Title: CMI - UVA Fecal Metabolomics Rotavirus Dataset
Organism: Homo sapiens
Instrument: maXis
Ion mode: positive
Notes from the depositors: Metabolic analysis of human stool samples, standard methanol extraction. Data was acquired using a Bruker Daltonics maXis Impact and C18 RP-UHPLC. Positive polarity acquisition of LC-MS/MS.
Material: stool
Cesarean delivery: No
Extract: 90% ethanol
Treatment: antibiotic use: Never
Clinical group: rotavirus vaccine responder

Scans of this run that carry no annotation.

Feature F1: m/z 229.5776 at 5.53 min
- Top (>50%): 105.035
- High (20-50%): 160.991, 197.015
- Mid (5-20%): 77.039, 149.012, 149.063, 163.075, 179.002, 209.068, 215.024
- Low (<5%): 110.107, 121.016, 141.977, 147.985, 154.056, 157.019, 179.976

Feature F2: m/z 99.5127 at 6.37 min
- Top (>50%): 88.004, 97.010
- High (20-50%): 76.932, 78.997, 98.007

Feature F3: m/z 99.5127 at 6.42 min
- Top (>50%): 88.004, 97.010
- Mid (5-20%): 87.005, 89.001

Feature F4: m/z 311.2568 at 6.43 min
- Top (>50%): 311.260
- Mid (5-20%): 83.084, 97.103, 149.060, 267.328
- Low (<5%): 83.052, 84.088, 86.102, 89.059, 131.002, 145.964, 149.130, 153.134, 198.045, 202.077, 203.844, 204.997, 205.150, 207.019, 274.229, 303.184, 309.140

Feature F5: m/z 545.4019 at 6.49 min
- Top (>50%): 545.402
- Mid (5-20%): 121.105, 543.323, 543.359
- Low (<5%): 83.085, 122.102, 144.076, 153.094, 166.079, 179.068, 195.031, 211.154, 212.955, 221.133, 330.243, 335.259, 337.099, 372.306, 401.318, 437.802, 525.408, 542.504

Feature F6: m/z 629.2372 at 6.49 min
- Top (>50%): 629.235
- High (20-50%): 261.113
- Mid (5-20%): 81.069, 89.061, 94.062, 105.029, 131.081, 133.089, 151.897, 162.971, 177.113, 197.222, 203.109, 237.104, 281.054, 301.151, 342.223, 391.308, 416.261, 438.337, 611.486, 626.583

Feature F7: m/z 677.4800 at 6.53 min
- Top (>50%): 677.483
- Mid (5-20%): 365.145, 366.146
- Low (<5%): 86.022, 95.084, 105.073, 111.082, 119.077, 121.102, 127.112, 195.120, 260.180, 261.239, 337.104, 355.173, 361.248, 376.319, 404.075, 489.375, 504.718, 615.412, 675.441

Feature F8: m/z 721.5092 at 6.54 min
- Top (>50%): 721.507
- Mid (5-20%): 81.070, 167.096, 207.134, 461.296, 480.291, 544.894
- Low (<5%): 107.087, 117.147, 129.069, 156.994, 164.121, 209.103, 215.021, 249.152, 267.011, 267.116, 276.922, 423.194, 431.334, 447.057, 630.404

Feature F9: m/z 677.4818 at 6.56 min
- Top (>50%): 677.483
- Mid (5-20%): 89.062, 157.087, 167.096, 181.122, 209.082, 274.925, 310.138, 337.100, 343.251, 365.139, 497.384, 623.418
- Low (<5%): 97.065, 126.023, 133.083, 157.016, 163.155, 185.138, 317.261, 367.145, 387.240

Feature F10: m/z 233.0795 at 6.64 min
- Top (>50%): 233.081
- Mid (5-20%): 85.101, 93.073, 99.081, 116.976, 118.968, 132.055, 141.984, 150.943, 151.118, 163.068, 167.961, 171.020, 204.861, 221.892, 231.149

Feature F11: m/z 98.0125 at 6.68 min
- Top (>50%): 88.005, 96.010
- High (20-50%): 79.000
- Mid (5-20%): 77.997, 98.014

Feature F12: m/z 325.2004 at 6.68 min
- Top (>50%): 325.202
- High (20-50%): 91.055, 261.896
- Mid (5-20%): 108.087, 111.044, 117.068, 126.964, 139.112, 140.985, 181.021, 197.139, 225.055, 233.068, 241.106, 242.157, 253.132, 260.915, 265.131, 292.196, 301.143, 312.932, 314.380

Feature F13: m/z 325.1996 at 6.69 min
- Top (>50%): 325.201
- Mid (5-20%): 81.034, 109.066, 109.102, 121.064, 131.099, 135.069, 139.064, 210.882, 221.226, 228.126, 228.899, 229.893, 233.895, 240.885, 255.176, 256.892, 261.897, 280.958, 282.918, 291.265, 304.167

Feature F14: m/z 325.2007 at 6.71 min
- Top (>50%): 325.198
- Mid (5-20%): 77.005, 89.020, 95.085, 103.022, 105.075, 121.030, 137.097, 149.096, 167.974, 202.871, 212.876, 220.214, 220.876, 228.896, 234.920, 245.058, 251.050, 261.901, 262.901, 294.702, 299.194

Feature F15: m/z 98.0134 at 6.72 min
- Top (>50%): 88.005
- High (20-50%): 89.008, 96.032
- Mid (5-20%): 87.001

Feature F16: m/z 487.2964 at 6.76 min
- Top (>50%): 375.174
- High (20-50%): 165.072, 263.048, 264.049, 319.112, 431.236, 487.289
- Mid (5-20%): 83.050, 100.034, 155.086, 173.138, 175.007, 178.003, 185.120, 191.023, 264.195, 320.111, 367.254, 376.185, 431.754, 453.283, 467.325

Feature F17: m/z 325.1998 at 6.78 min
- Top (>50%): 325.201
- Mid (5-20%): 79.049, 97.098, 109.108, 116.972, 121.018, 147.041, 166.882, 203.060, 204.870, 210.897, 220.875, 238.891, 262.908, 263.897, 265.256, 279.907, 283.033, 292.138, 307.279, 318.187, 323.183

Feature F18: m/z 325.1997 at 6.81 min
- Top (>50%): 325.201
- Mid (5-20%): 111.004, 128.061, 130.949, 137.122, 138.043, 143.085, 148.958, 171.102, 186.223, 215.888, 235.023, 235.173, 251.213, 259.140, 262.908, 269.134, 273.081, 278.016, 279.914, 323.222, 323.259

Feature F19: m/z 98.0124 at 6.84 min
- Top (>50%): 88.004
- Mid (5-20%): 81.001

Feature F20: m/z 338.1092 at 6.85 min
- Top (>50%): 140.984, 338.110
- High (20-50%): 122.973, 185.009, 189.006, 199.028, 225.044, 239.060, 335.147
- Mid (5-20%): 131.001, 155.001, 157.016, 167.010, 170.995, 174.987, 181.059, 191.002, 195.029, 199.009, 203.014, 231.053, 281.104

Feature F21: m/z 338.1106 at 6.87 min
- Top (>50%): 189.006, 338.110
- High (20-50%): 140.986, 172.992, 185.012, 225.044
- Mid (5-20%): 122.975, 123.978, 130.999, 142.999, 156.986, 157.015, 161.013, 174.993, 176.074, 213.022, 214.131, 227.036, 227.065, 239.050, 241.060, 295.126

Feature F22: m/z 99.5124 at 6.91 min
- Top (>50%): 88.004, 97.010
- High (20-50%): 98.009
- Mid (5-20%): 79.000, 83.009, 83.995, 87.003

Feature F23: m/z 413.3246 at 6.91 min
- Top (>50%): 413.326
- Mid (5-20%): 85.064, 93.072, 109.104, 118.967, 151.013, 157.016, 158.998, 159.123, 173.058, 189.009, 215.892, 225.039, 227.158, 235.044, 238.169, 309.257, 331.914, 338.165, 346.263, 350.269, 397.751

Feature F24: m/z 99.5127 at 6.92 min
- Top (>50%): 88.004, 97.010
- Mid (5-20%): 78.999, 87.939, 89.002, 93.004, 94.943, 96.010, 98.007

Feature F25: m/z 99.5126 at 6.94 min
- Top (>50%): 88.004, 97.010
- High (20-50%): 98.007
- Mid (5-20%): 89.004, 96.957

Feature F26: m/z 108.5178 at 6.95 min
- Top (>50%): 87.005, 106.015
- High (20-50%): 79.939, 88.007, 89.002, 95.012, 96.008, 97.011, 100.011, 105.020, 107.005

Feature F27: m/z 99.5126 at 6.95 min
- Top (>50%): 97.009
- High (20-50%): 79.995, 88.005, 98.008
- Mid (5-20%): 84.001, 85.022
- Low (<5%): 86.936

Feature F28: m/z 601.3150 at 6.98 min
- Top (>50%): 601.312
- Mid (5-20%): 177.029, 179.070, 259.035, 315.096
- Low (<5%): 93.073, 121.063, 161.137, 179.149, 231.050, 246.005, 248.142, 255.088, 262.886, 308.257, 471.170, 520.488, 527.238, 545.255, 546.256, 598.419, 599.300

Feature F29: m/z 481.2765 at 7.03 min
- Top (>50%): 481.277
- Mid (5-20%): 81.068, 83.084, 93.071, 133.927, 145.062, 149.132, 163.146, 165.095, 193.939, 204.183, 212.154, 212.897, 248.003, 278.158, 319.136, 332.248, 345.287, 382.045, 427.716, 429.262, 479.296

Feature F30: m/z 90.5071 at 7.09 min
- Top (>50%): 78.998, 88.002
- High (20-50%): 83.939

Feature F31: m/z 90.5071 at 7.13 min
- Top (>50%): 88.005
- High (20-50%): 78.999
- Mid (5-20%): 77.998, 87.006, 89.002

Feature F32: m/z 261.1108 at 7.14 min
- Top (>50%): 116.968, 118.961, 175.996, 189.019, 228.057, 233.899, 235.902, 249.900, 257.080
- High (20-50%): 195.944, 228.897

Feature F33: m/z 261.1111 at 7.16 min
- Top (>50%): 261.110
- Mid (5-20%): 115.963, 116.847, 116.970, 133.066, 139.077, 143.086, 170.999, 192.986, 193.964, 207.003, 219.882, 234.062, 236.909, 238.873, 243.872, 247.125, 251.906, 256.872, 259.244
- Low (<5%): 232.886

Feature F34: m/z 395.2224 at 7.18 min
- Top (>50%): 174.993, 349.192, 367.201
- High (20-50%): 95.085, 116.976, 118.981, 139.997, 140.986, 142.949, 146.995, 149.136, 153.022, 156.955, 158.989, 189.010, 331.174, 333.178
- Mid (5-20%): 143.005, 154.997, 155.042, 195.075, 217.198

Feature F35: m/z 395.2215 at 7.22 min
- Top (>50%): 367.201
- High (20-50%): 174.990, 189.006, 331.178, 349.193, 369.200
- Mid (5-20%): 116.973, 121.104, 130.999, 142.981, 144.998, 156.980, 158.999, 173.013, 177.006, 185.011, 191.032, 199.005, 203.021, 313.168, 333.174, 368.207

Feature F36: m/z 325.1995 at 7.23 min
- Top (>50%): 325.200
- Mid (5-20%): 123.089, 126.983, 133.979, 135.078, 143.002, 149.139, 155.086, 165.057, 202.869, 228.895, 230.896, 233.904, 238.850, 257.783, 261.876, 265.001, 279.899, 280.902, 319.805, 323.207
- Low (<5%): 115.078

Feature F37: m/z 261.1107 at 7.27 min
- Top (>50%): 261.109
- Mid (5-20%): 83.074, 85.103, 104.965, 116.985, 119.912, 122.100, 140.097, 158.902, 168.983, 169.125, 174.985, 176.857, 192.874, 206.050, 217.003, 219.048, 225.030, 233.901, 243.886, 251.913, 253.918

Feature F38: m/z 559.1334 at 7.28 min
- Top (>50%): 559.134
- Mid (5-20%): 147.113, 166.998, 171.175, 207.036, 213.194, 226.047, 228.042, 234.190, 236.107, 246.783, 261.109, 265.248, 269.008, 272.879, 282.069, 357.071, 373.080, 403.239, 406.937, 457.319, 531.322

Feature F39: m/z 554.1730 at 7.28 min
- Top (>50%): 223.063, 224.073, 225.042, 226.042, 267.003, 285.013, 371.109, 551.314
- High (20-50%): 95.009, 191.003, 199.002, 207.036, 209.011, 250.966, 265.028, 297.082, 299.060, 301.061, 355.072, 356.067, 511.744, 527.986

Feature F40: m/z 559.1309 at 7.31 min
- Top (>50%): 559.129
- Mid (5-20%): 77.006, 121.100, 123.041, 130.018, 131.090, 139.120, 147.083, 150.046, 194.114, 223.054, 226.040, 288.115, 301.168, 338.188, 357.070, 371.105, 373.080, 387.249, 465.328, 543.420, 557.391

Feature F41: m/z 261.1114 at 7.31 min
- Top (>50%): 261.113
- Mid (5-20%): 116.972, 119.957, 123.084, 146.980, 154.992, 187.091, 194.014, 198.962, 207.020, 210.879, 217.038, 232.887, 248.880, 251.910, 256.901

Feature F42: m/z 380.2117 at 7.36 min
- Top (>50%): 140.985, 174.990, 189.008, 203.022, 337.167, 339.183, 357.199
- High (20-50%): 116.987, 128.986, 131.000, 167.011, 170.999, 185.012, 191.000, 205.014, 217.041, 225.047, 241.077, 340.187, 341.183, 358.199, 359.191

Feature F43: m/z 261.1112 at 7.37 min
- Top (>50%): 261.112
- Mid (5-20%): 81.072, 104.954, 115.970, 116.975, 131.091, 140.983, 149.132, 173.092, 176.996, 219.031, 230.873, 231.885, 233.903, 238.878, 251.909

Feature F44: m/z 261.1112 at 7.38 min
- Top (>50%): 261.111
- High (20-50%): 116.971
- Mid (5-20%): 149.964, 156.889, 161.097, 192.868, 192.962, 210.879, 211.886, 215.029, 217.041, 217.866, 219.864, 219.896, 220.873, 235.097, 235.904, 237.957, 238.880, 245.881, 251.893, 251.919

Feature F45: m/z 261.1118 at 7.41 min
- Top (>50%): 261.109
- Mid (5-20%): 83.084, 113.062, 116.974, 117.960, 118.944, 139.038, 148.975, 155.002, 158.085, 159.973, 179.003, 183.098, 194.004, 196.013, 218.858, 220.869, 230.947, 231.864, 234.900, 243.882, 251.910

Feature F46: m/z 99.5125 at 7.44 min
- Top (>50%): 97.010
- High (20-50%): 78.999, 88.005, 98.007
- Mid (5-20%): 84.949, 89.003
- Low (<5%): 87.970

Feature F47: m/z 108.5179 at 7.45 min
- Top (>50%): 88.007, 97.007, 98.008
- High (20-50%): 79.058, 89.004, 92.917, 104.990, 106.017
- Mid (5-20%): 100.009

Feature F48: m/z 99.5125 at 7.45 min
- Top (>50%): 88.005, 97.010
- High (20-50%): 78.998, 98.008
- Mid (5-20%): 75.944, 85.948, 97.956

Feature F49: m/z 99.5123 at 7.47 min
- Top (>50%): 88.005, 97.009
- High (20-50%): 98.007
- Mid (5-20%): 79.003, 79.996, 84.947, 89.003

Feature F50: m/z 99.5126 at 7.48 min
- Top (>50%): 97.010
- High (20-50%): 88.005, 98.008
- Mid (5-20%): 78.998, 89.003

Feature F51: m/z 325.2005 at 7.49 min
- Top (>50%): 325.202
- High (20-50%): 83.085, 116.969, 243.883, 251.913, 263.897, 279.912
- Mid (5-20%): 117.956, 128.986, 133.971, 143.084, 167.046, 173.062, 176.861, 215.890, 221.876, 228.893, 244.886, 249.862, 261.890, 274.020, 292.063

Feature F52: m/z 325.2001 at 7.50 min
- Top (>50%): 261.895, 279.905, 325.199
- High (20-50%): 98.959, 154.122, 244.886, 273.974, 301.129, 307.205
- Mid (5-20%): 116.971, 144.073, 150.128, 157.983, 178.170, 228.895, 229.045, 235.884, 245.885, 255.091, 259.890, 280.917, 323.155

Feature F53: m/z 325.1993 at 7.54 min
- Top (>50%): 325.197
- High (20-50%): 126.967, 215.890, 261.897, 279.908, 281.904
- Mid (5-20%): 85.098, 95.087, 111.079, 123.042, 125.100, 137.057, 146.022, 185.134, 201.884, 210.894, 231.907, 232.873, 238.987, 247.240, 286.909, 323.150

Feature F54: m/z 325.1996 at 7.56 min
- Top (>50%): 261.894, 325.200
- High (20-50%): 243.887, 263.908
- Mid (5-20%): 107.083, 115.959, 133.100, 147.104, 196.099, 202.868, 208.890, 216.887, 217.887, 220.870, 228.895, 233.900, 234.905, 245.882, 256.885, 261.720, 279.907, 280.903

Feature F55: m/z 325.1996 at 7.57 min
- Top (>50%): 261.896, 325.200
- High (20-50%): 116.972, 279.911
- Mid (5-20%): 98.962, 139.989, 141.983, 174.862, 185.050, 190.094, 192.999, 200.885, 209.044, 230.867, 238.874, 240.874, 243.888, 245.882, 251.911, 262.897, 280.906, 282.279

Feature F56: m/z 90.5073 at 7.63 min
- Top (>50%): 78.999, 88.005
- High (20-50%): 89.004
- Mid (5-20%): 88.066

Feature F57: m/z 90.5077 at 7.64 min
- Top (>50%): 88.006, 89.003
- High (20-50%): 79.995, 84.944, 86.942

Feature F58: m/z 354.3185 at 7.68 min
- Top (>50%): 77.004, 331.306
- High (20-50%): 81.070, 95.014, 107.048, 115.964, 117.080, 131.089, 169.868, 291.302, 308.917, 313.298
- Mid (5-20%): 75.024, 93.036, 168.978, 215.185, 217.043, 245.069, 245.235, 254.159, 257.224, 332.308

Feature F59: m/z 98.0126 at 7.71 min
- Top (>50%): 88.003
- High (20-50%): 79.000, 83.996
- Mid (5-20%): 87.007, 87.945, 92.998

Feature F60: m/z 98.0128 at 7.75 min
- Top (>50%): 78.998, 88.005

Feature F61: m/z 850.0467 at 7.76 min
- Top (>50%): 808.001
- High (20-50%): 225.933, 228.912, 675.980
- Mid (5-20%): 92.033, 123.080, 172.989, 180.003, 202.048, 248.932, 319.935, 406.181, 505.335, 521.380, 543.957, 593.320, 605.022, 665.621, 666.637, 766.582, 808.986, 850.037

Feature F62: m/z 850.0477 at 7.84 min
- Top (>50%): 808.007
- High (20-50%): 808.989
- Mid (5-20%): 81.071, 125.095, 218.167, 245.937, 263.236, 314.030, 317.938, 342.333, 456.252, 460.990, 665.482, 675.961, 676.987, 684.614, 807.905, 807.938, 808.535, 821.383, 846.565, 850.036

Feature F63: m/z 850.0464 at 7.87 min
- Top (>50%): 807.996
- Mid (5-20%): 123.040, 130.097, 175.039, 175.991, 223.931, 227.927, 228.911, 253.027, 264.275, 301.301, 382.909, 419.329, 471.956, 480.997, 635.969, 675.983, 677.907, 683.630, 743.407, 809.006, 848.440
